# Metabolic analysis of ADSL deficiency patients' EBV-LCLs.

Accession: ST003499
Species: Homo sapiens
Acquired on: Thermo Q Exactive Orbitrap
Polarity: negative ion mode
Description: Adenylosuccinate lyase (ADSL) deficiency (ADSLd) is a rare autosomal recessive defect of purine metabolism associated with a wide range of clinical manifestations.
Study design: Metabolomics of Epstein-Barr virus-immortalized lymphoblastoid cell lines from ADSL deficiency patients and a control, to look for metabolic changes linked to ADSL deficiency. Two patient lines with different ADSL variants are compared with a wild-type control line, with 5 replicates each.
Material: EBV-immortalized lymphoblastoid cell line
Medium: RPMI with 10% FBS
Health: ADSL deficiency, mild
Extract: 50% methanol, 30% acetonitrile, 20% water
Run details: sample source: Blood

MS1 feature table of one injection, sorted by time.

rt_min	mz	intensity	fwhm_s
0.12	85.030	3.9e5	5
0.12	76.970	1.9e5	14
0.12	105.936	1.6e5	8
0.16	125.900	5.6e4	15
0.19	94.993	5.0e4	11
0.23	116.934	4.8e4	15
0.35	219.208	5.9e4	13
0.44	252.169	5.6e4	11
0.46	125.900	6.6e4	44
0.52	219.142	5.5e4	8
0.61	85.030	3.7e5	5
0.65	94.993	6.6e4	15
0.67	219.209	5.8e4	39
0.69	80.917	2.3e5	20
0.73	174.955	1.3e5	53
0.76	156.943	9.9e4	52
0.78	154.037	4.6e4	56
0.84	142.051	8.9e4	23
0.84	94.993	6.2e4	23
0.88	76.970	2.2e5	46
0.88	222.765	6.7e4	65
0.95	214.833	4.7e4	19
0.95	212.835	4.7e4	27
1.01	176.817	5.5e4	30
1.03	232.925	1.7e5	53
1.05	114.936	9.2e4	75
1.05	224.763	5.0e4	41
1.14	125.900	1.2e5	48
1.16	170.997	5.6e5	70
1.18	191.056	6.4e4	11
1.18	189.077	5.9e4	10
1.18	241.108	4.7e4	37
1.18	283.119	4.7e4	5
1.20	386.183	6.7e4	6
1.20	269.103	6.2e4	13
1.20	196.867	6.0e4	54
1.20	271.119	5.2e4	10
1.22	134.895	2.3e5	8
1.22	821.534	1.5e5	9
1.22	797.535	1.3e5	8
